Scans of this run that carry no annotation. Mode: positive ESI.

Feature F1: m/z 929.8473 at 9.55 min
>30%: 101.1178, 117.1140, 175.1635, 216.9636, 226.9946, 447.3778, 505.4310, 563.4877, 621.5412, 679.5969, 737.6487, 795.6987, 796.6994, 929.8542.

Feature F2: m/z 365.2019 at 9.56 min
>30%: 365.2047. 5-30%: 90.9950, 158.9939, 226.9939. <5%: 92.9972, 160.9974, 163.0245, 184.9205, 227.9951, 243.1416, 295.1494, 357.2762, 363.2477, 363.3104.

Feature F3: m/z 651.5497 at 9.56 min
>30%: 337.1642, 628.8819, 629.2175, 629.5538. 5-30%: 338.1713, 629.1573, 629.8854, 630.2271, 630.5651, 648.2291, 648.4903, 648.5626, 648.9041, 649.5366.

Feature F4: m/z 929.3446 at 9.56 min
>30%: 226.9923, 563.4821, 621.5391, 679.5898, 737.6398, 738.6400, 795.6897, 929.3474. 5-30%: 117.1123, 244.2074, 331.2784, 363.0017, 680.5854, 853.7352.

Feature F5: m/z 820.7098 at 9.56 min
>30%: 820.7086. 5-30%: 158.9948, 184.9231, 226.9936, 515.9916, 764.3499, 764.6776, 765.0062, 765.3584, 797.7042, 798.2029, 816.7165, 818.2393, 818.7384.

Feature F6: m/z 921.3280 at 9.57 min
>30%: 226.9920, 273.2385, 447.3791, 916.8094, 917.2987, 917.8015, 919.1538, 919.4745, 919.8168. 5-30%: 117.1124, 175.1665, 233.2190, 621.5322, 918.2977.

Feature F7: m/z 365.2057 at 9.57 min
>30%: 365.2055. 5-30%: 90.9945, 158.9933, 226.9949. <5%: 117.9369, 163.0273, 184.9224, 189.1904, 227.9985, 228.9953, 252.9232, 320.9646, 363.2869, 363.3171.

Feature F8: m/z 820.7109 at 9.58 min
>30%: 820.7083. 5-30%: 158.9950, 226.9965, 352.9734, 363.0007, 764.3331, 764.6745, 765.0156, 797.6898, 797.7237, 798.2340, 816.7361, 818.2339, 818.7301.

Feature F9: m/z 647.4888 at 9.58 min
>30%: 337.1687, 628.8757, 629.2167, 629.5484, 647.4887. 5-30%: 216.9635, 226.9972, 243.9922, 306.2665, 430.9821, 629.8812, 639.2201, 643.5410, 645.6181.

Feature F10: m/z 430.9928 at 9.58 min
>30%: 90.9950, 158.9941, 226.9938. 5-30%: 252.9254, 362.9990, 428.4096, 429.3661. <5%: 123.0645, 158.0500, 191.0702, 198.0200, 227.9864, 294.9962, 429.4579.

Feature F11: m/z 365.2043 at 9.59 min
>30%: 365.2045. 5-30%: 90.9939, 158.9914, 226.9939. <5%: 81.0838, 130.1482, 162.0425, 163.0345, 184.9286, 226.9670, 227.9986, 252.9263, 336.1836, 363.3156.

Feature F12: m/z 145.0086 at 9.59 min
>30%: 121.9891, 145.0084. 5-30%: 131.9852. <5%: 123.9886.

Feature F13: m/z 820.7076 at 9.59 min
>30%: 820.7114. 5-30%: 226.9924, 420.9569, 764.3481, 764.6802, 765.0007, 786.1589, 797.7030, 798.2066, 798.7081, 817.3777, 817.7262, 818.2239, 818.7181.

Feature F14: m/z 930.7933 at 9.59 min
>30%: 930.7971. 5-30%: 87.0607, 226.9924, 563.4869, 621.5353, 901.7757, 907.7762, 908.2930, 928.8140. <5%: 175.1705, 679.5938, 680.5965, 737.6414, 902.2810.

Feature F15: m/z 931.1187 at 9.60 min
>30%: 931.1212. 5-30%: 226.9499, 908.1207, 908.6227, 928.6385, 929.1577. <5%: 158.9644, 679.4562, 795.5394, 878.5922, 879.0975, 880.2723, 907.6115, 928.1604.

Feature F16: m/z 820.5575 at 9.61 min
>30%: 820.5574. 5-30%: 226.9482, 264.1768, 764.1748, 764.5250, 764.8683, 769.0295, 786.0184, 797.5508, 798.0440, 798.5524, 818.0782, 818.5887, 819.0501.

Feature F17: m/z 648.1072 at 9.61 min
>30%: 337.1036, 628.7593, 629.0963, 629.4342, 646.4255, 648.1057. 5-30%: 226.9521, 313.1935, 337.0632, 338.1124, 557.9893, 611.3875, 628.4061, 646.4957.

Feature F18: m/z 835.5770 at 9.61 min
>30%: 226.9507, 835.5760. 5-30%: 158.9623, 362.9252, 430.9068, 498.8978, 530.8529, 566.8908, 634.8784, 783.5359, 783.8748, 833.0690, 833.5756, 833.6445.

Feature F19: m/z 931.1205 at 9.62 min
>30%: 931.1230. 5-30%: 226.9507, 907.6177, 908.1174, 928.6500, 929.1600. <5%: 158.9623, 447.2880, 505.3334, 563.3826, 792.5909, 908.6221, 909.1280, 928.1498.

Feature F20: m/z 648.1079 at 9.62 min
>30%: 337.1046, 629.0990, 648.1047. 5-30%: 157.1337, 158.9607, 186.1385, 243.9453, 298.9720, 338.1086, 615.8703, 628.7633, 629.4290, 646.4318. <5%: 226.9525.

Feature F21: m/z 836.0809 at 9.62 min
>30%: 226.9532, 836.0801. 5-30%: 362.9264, 430.9135, 498.9142, 566.8859, 702.8563, 782.8475, 783.5490, 783.8670, 784.2006, 784.5532, 814.5507, 833.5972.

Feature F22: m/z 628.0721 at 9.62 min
>30%: 81.0338, 117.0902, 158.9669, 175.1308, 226.9504, 247.8352, 248.1612, 352.8972, 371.2405, 467.3087, 525.3566, 621.4174, 625.5091, 626.5066.

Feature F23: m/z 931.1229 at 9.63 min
>30%: 931.1240. 5-30%: 907.6136, 908.1198, 908.6195, 928.1500, 928.6415, 929.1479. <5%: 87.0436, 226.9529, 430.9099, 792.5987, 878.5958, 901.6074, 909.1259.

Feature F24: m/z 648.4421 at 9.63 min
>30%: 648.4407. 5-30%: 158.9593, 226.9482, 337.1037, 338.1069, 628.7606, 629.0975, 629.4351, 646.4396. <5%: 175.1294, 243.9472, 337.0573, 646.7814, 646.9343.

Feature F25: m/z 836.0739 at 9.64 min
>30%: 226.9532, 836.0848. 5-30%: 90.9774, 158.9671, 362.9290, 430.9135, 498.8992, 566.9011, 782.8622, 783.5370, 783.8812, 785.1661, 833.5892, 833.6737.

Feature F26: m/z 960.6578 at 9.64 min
>30%: 930.6197, 960.6652. 5-30%: 158.9614, 226.9509, 907.6190, 931.1302, 931.6437, 932.1411, 932.6596, 957.1890, 957.6730, 958.1931, 958.6849. <5%: 216.9229.

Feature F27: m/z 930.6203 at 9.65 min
>30%: 930.6198. 5-30%: 907.6163, 928.1473, 928.6427. <5%: 87.0429, 226.9488, 783.8858, 792.5966, 878.5914, 901.6070, 908.1208, 908.6196, 909.1207, 926.6825.

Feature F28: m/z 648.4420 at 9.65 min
>30%: 648.4420. 5-30%: 337.1060, 628.7583, 629.0972, 629.4277, 646.4277, 646.9276. <5%: 117.0864, 216.9192, 226.9524, 338.1020, 466.2979, 612.3868, 628.7118.

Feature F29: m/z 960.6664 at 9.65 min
>30%: 960.6677. 5-30%: 158.9640, 226.9514, 930.6143, 931.1219, 931.6314, 932.1296, 938.6560, 958.2053. <5%: 216.9220, 337.1088, 362.9319, 850.5625, 908.1131.

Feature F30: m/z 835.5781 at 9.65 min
>30%: 226.9514, 835.5820. 5-30%: 158.9644, 206.1490, 362.9221, 430.9204, 498.8924, 783.5361, 783.8746, 784.2117, 814.5588, 823.9711, 833.1093, 833.6026.

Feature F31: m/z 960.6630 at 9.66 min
>30%: 960.6644. 5-30%: 226.9525, 930.6169, 931.1183, 931.6245, 932.1332. <5%: 420.8822, 624.8436, 737.5037, 907.6116, 932.6396, 957.6691, 958.1831, 958.7004.

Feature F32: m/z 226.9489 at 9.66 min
>30%: 90.9762, 158.9637. <5%: 90.9417, 91.9774, 116.9709, 143.9608, 184.2045.

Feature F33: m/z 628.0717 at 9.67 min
>30%: 628.0780. 5-30%: 90.9773, 158.9622, 200.9489, 218.9305, 226.9518, 228.8174, 244.1599, 256.1239, 337.1145, 390.2468, 625.2921, 625.5056, 626.3972.

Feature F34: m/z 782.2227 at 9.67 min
>30%: 226.9514, 583.3931, 764.5278, 776.2151, 779.5115, 782.2245. 5-30%: 117.0947, 233.1777, 383.2642, 438.2915, 525.8492, 764.8579, 776.5363, 779.5988.

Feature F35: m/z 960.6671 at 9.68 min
>30%: 960.6661. 5-30%: 930.6147, 931.1223, 931.6306, 958.6863. <5%: 226.9521, 430.9107, 908.6132, 932.1288, 956.7270, 957.1897, 957.6653, 958.1526, 958.1976.

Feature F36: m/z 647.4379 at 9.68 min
>30%: 647.4357. 5-30%: 117.0889, 247.8259, 267.1751, 337.1010, 628.7536, 641.4330. <5%: 81.0299, 226.9453, 273.1863, 344.8931, 429.2834, 621.4030, 643.1382.

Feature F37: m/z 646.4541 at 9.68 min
>30%: 99.0825, 117.0912, 215.1456, 247.8345, 267.1759, 271.1508, 272.1779, 313.1977, 331.2156, 337.0973, 380.2384, 389.2388, 506.3333, 644.3842.

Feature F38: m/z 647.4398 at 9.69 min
>30%: 647.4340. 5-30%: 117.0888, 157.1212, 158.9645, 175.1319, 186.1275, 215.1450, 226.9487, 244.1663, 325.2180, 337.1020, 363.9165, 447.9131, 643.8427.

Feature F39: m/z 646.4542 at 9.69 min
>30%: 117.0907, 186.1224, 233.1750, 329.1938, 337.1039, 371.7434, 447.2900, 505.3273, 563.3769, 621.4070, 644.4505. 5-30%: 226.9590, 608.4134, 617.3832.

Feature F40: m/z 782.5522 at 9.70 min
>30%: 325.2191, 371.2419, 380.2463, 467.3088, 496.3350, 679.4553, 680.4701, 764.4830, 778.5250, 779.5120, 782.5530. 5-30%: 99.0806, 504.3249, 554.3607.

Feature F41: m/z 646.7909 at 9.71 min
>30%: 157.1017, 226.9472, 286.8581, 337.1039, 371.2403, 447.2853, 466.3057, 503.3228. 5-30%: 81.0305, 117.0851, 140.0847, 438.2802, 545.3635, 640.7908.

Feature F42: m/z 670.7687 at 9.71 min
>30%: 648.1079, 648.4451, 648.7780, 649.1169. 5-30%: 158.9587, 226.9474, 264.2734, 300.1398, 647.6769, 647.7758, 649.7721, 667.1038, 667.4564, 668.6550.

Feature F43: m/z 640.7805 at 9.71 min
>30%: 247.8291, 638.0848, 638.4274, 638.7668. 5-30%: 117.0908, 226.9484, 244.1682, 267.1722, 380.2438, 389.2585, 438.2787, 467.3129, 637.1692, 639.0944.

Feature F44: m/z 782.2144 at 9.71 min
>30%: 226.9503, 267.1753, 325.2158, 409.2556, 467.8183, 496.3290, 505.3376, 554.8768, 563.3694, 779.5318, 780.2316, 782.2259. 5-30%: 525.8557, 735.9758.

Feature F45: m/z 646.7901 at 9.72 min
>30%: 99.0792, 117.0872, 186.1214, 215.1430, 247.8270, 267.1761, 302.2092, 305.8761, 337.1005, 389.2527, 447.2885, 467.3080, 505.3385, 646.7884.

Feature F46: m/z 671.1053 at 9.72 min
>30%: 648.1031, 648.4431, 648.7759. 5-30%: 158.9636, 226.9508, 430.9128, 647.7688, 649.1103, 649.4546, 669.4394. <5%: 362.9224, 647.4381, 667.7800, 669.3052.

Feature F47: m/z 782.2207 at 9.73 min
>30%: 226.9502, 267.1751, 362.9331, 438.2872, 445.2730, 447.2945, 467.3016, 525.8455, 554.3659, 561.3559, 612.9106, 764.5219, 779.5260, 782.2232.

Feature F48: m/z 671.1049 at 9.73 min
>30%: 648.1071, 648.4405, 648.7761, 669.4268. 5-30%: 226.9487, 647.4354, 647.7668, 649.1166, 649.4336. <5%: 362.9226, 648.0453, 649.7631, 667.4515, 668.4073.

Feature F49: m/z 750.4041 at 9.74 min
>30%: 709.3782, 710.3803, 711.3775. 5-30%: 226.9526, 362.9207, 693.3430, 694.3493, 695.3483, 712.3821, 747.4962. <5%: 331.1459, 471.1389, 709.2719, 713.3879.

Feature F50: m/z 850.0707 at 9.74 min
>30%: 226.9494, 850.0728. 5-30%: 158.9621, 184.8883, 784.2041, 814.5272, 815.0311, 826.5731, 827.0674, 827.5539, 846.5755, 847.1073, 847.2275, 847.5847.

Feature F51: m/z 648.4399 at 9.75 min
>30%: 648.4404. <5%: 186.1232, 215.1435, 247.8264, 273.1831, 305.8708, 337.1031, 438.2805, 447.2863, 467.3037, 505.3324, 646.4413, 646.7858, 646.9328.

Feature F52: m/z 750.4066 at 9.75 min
>30%: 709.3766, 710.3820, 711.3754. 5-30%: 90.9769, 219.0955, 226.9487, 331.1451, 471.1558, 693.3665, 694.3515, 695.3532, 712.3748, 713.3830, 747.4867.

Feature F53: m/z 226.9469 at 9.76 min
>30%: 90.9762, 158.9621. <5%: 81.0315, 87.0412, 91.9774, 130.0895, 144.0986, 158.9288, 167.1428, 184.1983, 185.1063, 209.1879, 210.1271.

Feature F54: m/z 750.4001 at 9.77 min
>30%: 709.3760, 710.3847, 711.3784. 5-30%: 226.9501, 693.3460, 694.3574, 695.3472, 712.3777, 713.3672, 747.4805, 748.4957. <5%: 505.1920, 631.4387, 709.2620.

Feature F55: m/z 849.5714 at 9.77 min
>30%: 849.5715. 5-30%: 158.9624, 200.9528, 226.9519, 252.8735, 797.5487, 805.5212, 826.5779, 827.0760, 827.5747, 846.5614, 847.0712, 847.5886. <5%: 215.1538.

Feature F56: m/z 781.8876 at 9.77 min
>30%: 737.4998, 779.5057, 781.8870. 5-30%: 306.2118, 380.2500, 438.2874, 438.7845, 447.2900, 467.8102, 554.3697, 621.4141, 777.5497, 777.8605, 779.0356.

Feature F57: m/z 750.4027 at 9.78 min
>30%: 709.3755, 710.3782, 711.3771. 5-30%: 158.9645, 226.9525, 331.1437, 333.0744, 471.1469, 693.3488, 694.3484, 695.3384, 712.3833, 748.4675. <5%: 362.9255.

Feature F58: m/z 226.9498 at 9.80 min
>30%: 90.9762, 158.9628. <5%: 108.9818, 111.1167, 144.0983, 160.0005, 161.0196, 176.9449, 209.1495, 213.0382, 226.9537.

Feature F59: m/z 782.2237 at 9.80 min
>30%: 226.9504, 389.2491, 409.2617, 447.3044, 467.3053, 496.3307, 737.4982, 779.5171, 782.2121. 5-30%: 313.1967, 554.3668, 583.3918, 679.4615, 719.4899.

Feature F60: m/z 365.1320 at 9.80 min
>30%: 365.1346. 5-30%: 90.9757, 158.9619, 226.9512. <5%: 101.0674, 159.9674, 163.0787, 197.9737, 226.9127, 227.9516, 310.2876, 322.9746, 362.2508, 363.2399.

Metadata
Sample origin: Homo sapiens
Instrument: maXis
Material: feces
Dataset: Danone fermentation study
